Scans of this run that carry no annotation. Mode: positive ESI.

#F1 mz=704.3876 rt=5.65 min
WEAK (up to 10%): 86.0897; 364.2681; 431.1945; 466.2808; 525.2663; 663.6844; 669.3954. MEDIUM (10 to 30%): 184.0703; 339.2888. VERY STRONG (over 70%): 704.3832.

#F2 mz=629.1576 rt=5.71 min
WEAK (up to 10%): 131.0486; 359.2592; 431.1315; 455.1281; 574.3109; 611.1418. MEDIUM (10 to 30%): 435.1160; 454.1274. STRONG (30 to 70%): 629.1544. VERY STRONG (over 70%): 453.1242.

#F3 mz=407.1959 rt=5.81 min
WEAK (up to 10%): 86.0945; 139.0919; 145.0472; 191.0554; 351.1281. MEDIUM (10 to 30%): 173.0401; 333.1228; 334.1222. STRONG (30 to 70%): 172.0403. VERY STRONG (over 70%): 190.0490.

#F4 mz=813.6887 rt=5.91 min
MEDIUM (10 to 30%): 274.0917; 339.2870; 366.1394; 425.7872; 527.7188; 627.5299; 629.5545; 630.5554; 631.5447. VERY STRONG (over 70%): 184.0712.

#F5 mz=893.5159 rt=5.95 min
WEAK (up to 10%): 698.4166; 869.5316. MEDIUM (10 to 30%): 342.2418; 357.1814; 640.3638; 641.3669; 849.4685; 868.5078; 893.5034. VERY STRONG (over 70%): 229.1535.

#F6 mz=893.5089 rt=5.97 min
WEAK (up to 10%): 342.2401; 586.3334; 640.3964; 698.3993; 887.5162. MEDIUM (10 to 30%): 230.1610; 470.2660; 848.9616; 868.5089. VERY STRONG (over 70%): 229.1551.

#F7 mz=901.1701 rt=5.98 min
WEAK (up to 10%): 166.0834; 357.1687; 598.8058; 640.3741; 692.8931; 751.0851. MEDIUM (10 to 30%): 123.0461; 627.5378; 893.1722. VERY STRONG (over 70%): 229.1531.

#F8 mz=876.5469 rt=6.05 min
MEDIUM (10 to 30%): 120.0857; 232.1590; 284.1281; 689.3685. STRONG (30 to 70%): 101.0705; 447.1871; 793.4449. VERY STRONG (over 70%): 187.1425; 215.1384; 343.1959.

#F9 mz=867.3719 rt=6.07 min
WEAK (up to 10%): 604.5336; 605.5528. MEDIUM (10 to 30%): 454.1700; 455.1667. VERY STRONG (over 70%): 453.1649.

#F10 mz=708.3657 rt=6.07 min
WEAK (up to 10%): 219.1295; 262.9793; 295.1523; 415.2119. MEDIUM (10 to 30%): 136.0775; 195.0234; 211.1473; 268.2272; 438.1902. VERY STRONG (over 70%): 437.1918.

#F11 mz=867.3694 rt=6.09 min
MEDIUM (10 to 30%): 454.1682; 455.1695. VERY STRONG (over 70%): 453.1649.

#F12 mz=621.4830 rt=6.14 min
MEDIUM (10 to 30%): 135.1126; 337.3598; 505.3702; 562.4124. STRONG (30 to 70%): 277.2234; 283.0908; 619.4535; 621.4795. VERY STRONG (over 70%): 136.1080; 249.2242.

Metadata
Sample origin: Homo sapiens
Acquired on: maXis
Study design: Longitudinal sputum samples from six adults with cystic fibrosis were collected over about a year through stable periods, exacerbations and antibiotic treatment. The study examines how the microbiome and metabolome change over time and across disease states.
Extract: ethyl acetate and methanol
Material: sputum
Clinical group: cystic fibrosis
Method: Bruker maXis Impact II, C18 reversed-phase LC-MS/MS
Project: Longitudinal CF Sputum Samples
Repository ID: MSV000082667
